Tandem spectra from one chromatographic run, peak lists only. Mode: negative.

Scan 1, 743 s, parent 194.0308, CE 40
strong (>30%): 59.014 88.065 130.018 176.896

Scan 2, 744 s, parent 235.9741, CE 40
strong (>30%): 59.014
medium (5-30%): 191.985 235.974
weak (<5%): 60.017 208.951

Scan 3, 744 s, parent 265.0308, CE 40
strong (>30%): 133.010
medium (5-30%): 61.079 131.014 142.925 221.024 247.022 265.031

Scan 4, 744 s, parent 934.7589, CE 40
strong (>30%): 91.907 123.836 128.035 200.246 302.293 385.362

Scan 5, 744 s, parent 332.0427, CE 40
strong (>30%): 142.925 302.304 314.029 332.040
medium (5-30%): 141.929 270.154

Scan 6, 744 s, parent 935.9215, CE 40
strong (>30%): 129.905 250.871 336.329 790.486

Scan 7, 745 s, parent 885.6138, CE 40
strong (>30%): 302.271 302.314 685.046
medium (5-30%): 87.032 101.136 124.103 213.809 374.237 699.351

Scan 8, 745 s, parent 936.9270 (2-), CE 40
strong (>30%): 171.337 191.058 257.310 369.820 432.118 755.361 918.968 1093.157

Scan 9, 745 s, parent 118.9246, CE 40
strong (>30%): 118.925
weak (<5%): 97.911 99.926 101.924 101.931 102.930

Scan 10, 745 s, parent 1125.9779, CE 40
strong (>30%): 123.010 228.953 408.661 490.477 584.388 680.552

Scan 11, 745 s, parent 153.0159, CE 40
strong (>30%): 133.010
medium (5-30%): 57.218 114.180 153.016
weak (<5%): 85.683 89.372 116.160 125.146 147.252

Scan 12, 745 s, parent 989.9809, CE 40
strong (>30%): 80.969 96.009 162.982 255.018 302.286 359.720

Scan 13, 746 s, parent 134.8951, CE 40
strong (>30%): 134.895
medium (5-30%): 99.926
weak (<5%): 117.919

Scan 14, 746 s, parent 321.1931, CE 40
strong (>30%): 76.970 303.182 321.193
medium (5-30%): 94.981 150.989 287.152 305.161
weak (<5%): 53.973 70.889 74.991 134.994 136.974 142.925 155.145 156.043 242.872 304.182

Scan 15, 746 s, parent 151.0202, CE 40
strong (>30%): 131.014
medium (5-30%): 69.078 103.864 109.053 132.013 136.017 151.022

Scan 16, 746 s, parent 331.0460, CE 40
strong (>30%): 142.925 313.034
medium (5-30%): 58.039 59.998 141.930 297.838 302.309

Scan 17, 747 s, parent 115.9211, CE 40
strong (>30%): 99.926 115.921
weak (<5%): 100.926

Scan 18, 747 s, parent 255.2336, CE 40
strong (>30%): 255.234
weak (<5%): 63.808

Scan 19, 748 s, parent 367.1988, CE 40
strong (>30%): 57.409 65.835 67.481 72.468 118.674 142.926 175.467 234.365 248.081

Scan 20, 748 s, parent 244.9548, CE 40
strong (>30%): 142.925 244.955
medium (5-30%): 143.925
weak (<5%): 61.927 141.929

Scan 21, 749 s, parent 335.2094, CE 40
strong (>30%): 142.925 303.183 335.210
medium (5-30%): 58.916 139.017

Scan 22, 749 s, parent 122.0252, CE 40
strong (>30%): 94.030 122.025
medium (5-30%): 66.035

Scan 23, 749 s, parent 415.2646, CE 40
strong (>30%): 58.088 58.131 72.760 73.495 93.640 97.874 109.375 110.766 120.013 193.390

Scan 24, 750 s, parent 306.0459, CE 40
strong (>30%): 174.024 175.021 288.035
medium (5-30%): 74.014 130.017 131.014 134.983 244.028 262.039 302.289 306.043

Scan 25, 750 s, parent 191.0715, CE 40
strong (>30%): 59.014
medium (5-30%): 148.940 159.045

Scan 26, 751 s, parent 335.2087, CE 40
strong (>30%): 303.182 335.209
medium (5-30%): 80.966 84.040 94.981 198.944 287.151 317.023

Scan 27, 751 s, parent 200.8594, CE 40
strong (>30%): 99.926 200.860
weak (<5%): 59.014 100.926

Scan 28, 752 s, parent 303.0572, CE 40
strong (>30%): 173.028 174.025 175.021 287.038
medium (5-30%): 130.018 131.014 268.960

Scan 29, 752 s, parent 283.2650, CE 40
strong (>30%): 283.265
weak (<5%): 283.193 283.343

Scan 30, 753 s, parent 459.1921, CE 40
strong (>30%): 68.099 95.036 154.948 303.911 376.377

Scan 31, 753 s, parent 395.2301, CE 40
strong (>30%): 59.014 302.293
medium (5-30%): 57.890 59.682 66.147 204.675 222.396

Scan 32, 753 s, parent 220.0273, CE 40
strong (>30%): 220.027
medium (5-30%): 89.003
weak (<5%): 53.897 87.007 88.006 101.139 117.929 143.925 175.951 176.021 177.018 200.021 202.018 202.851

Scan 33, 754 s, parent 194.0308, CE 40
strong (>30%): 59.014 67.988 107.895 130.018 131.014 171.910 176.895

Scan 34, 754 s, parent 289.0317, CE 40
strong (>30%): 142.925 289.033
medium (5-30%): 129.905 144.034 155.047 173.201 270.127

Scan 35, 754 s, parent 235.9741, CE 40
strong (>30%): 59.014
medium (5-30%): 191.985
weak (<5%): 60.017 208.951 235.974

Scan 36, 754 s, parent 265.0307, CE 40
strong (>30%): 133.009
medium (5-30%): 65.914 131.014 142.926 221.024 265.031
weak (<5%): 132.013 231.987 245.028

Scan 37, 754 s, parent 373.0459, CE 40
strong (>30%): 225.008 357.014
medium (5-30%): 50.287 55.303 58.131 90.214 154.593 208.977

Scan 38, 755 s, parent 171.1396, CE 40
strong (>30%): 171.139
medium (5-30%): 130.017

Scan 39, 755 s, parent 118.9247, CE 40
strong (>30%): 118.925
weak (<5%): 58.051 87.913 99.926 101.924 102.930

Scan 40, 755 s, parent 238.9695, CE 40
strong (>30%): 59.014
medium (5-30%): 116.929 194.908 223.029

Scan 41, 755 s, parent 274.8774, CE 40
strong (>30%): 130.018 142.925 144.033 260.863
medium (5-30%): 129.022 131.014 145.029 184.165 216.854 231.051 242.852 257.048

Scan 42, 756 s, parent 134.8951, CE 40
strong (>30%): 134.895
medium (5-30%): 99.926
weak (<5%): 67.985

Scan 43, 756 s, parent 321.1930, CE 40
strong (>30%): 76.970 303.182 321.193
medium (5-30%): 94.981 150.989 287.152 305.161
weak (<5%): 74.991 93.001 134.994 136.974 142.925 149.009 152.969 189.037 303.048 304.182

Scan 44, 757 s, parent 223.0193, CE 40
strong (>30%): 223.021
medium (5-30%): 61.740 90.503 122.025 126.677 179.012

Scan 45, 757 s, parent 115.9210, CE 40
strong (>30%): 99.926 115.921
weak (<5%): 99.946 100.926

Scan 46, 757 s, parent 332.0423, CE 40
strong (>30%): 108.903 142.925 302.287 314.031 332.042
medium (5-30%): 168.100 260.982

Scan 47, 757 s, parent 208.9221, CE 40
strong (>30%): 178.911 208.923
medium (5-30%): 54.306 56.202 65.191 71.624 78.329

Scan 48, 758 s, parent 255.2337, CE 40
strong (>30%): 255.234
weak (<5%): 255.151 255.201 255.297

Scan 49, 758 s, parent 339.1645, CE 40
strong (>30%): 183.013 339.164
medium (5-30%): 178.160 262.237

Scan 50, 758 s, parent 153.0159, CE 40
strong (>30%): 133.010
medium (5-30%): 137.538 153.016
weak (<5%): 51.406

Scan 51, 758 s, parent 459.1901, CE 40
strong (>30%): 52.271 52.654 56.799 145.750 154.949 302.283 364.914

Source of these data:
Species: Mus musculus
MS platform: Thermo Q Exactive HF hybrid Orbitrap
Run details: material: anterior cingulate cortex; genotype: FMR1 knockout; chromatography: Reversed phase; Thermo Hypersil GOLD aQ (100 x 2.1mm,1.9um); sample source: Anterior Cingulate Cortex; treatment: KO
Data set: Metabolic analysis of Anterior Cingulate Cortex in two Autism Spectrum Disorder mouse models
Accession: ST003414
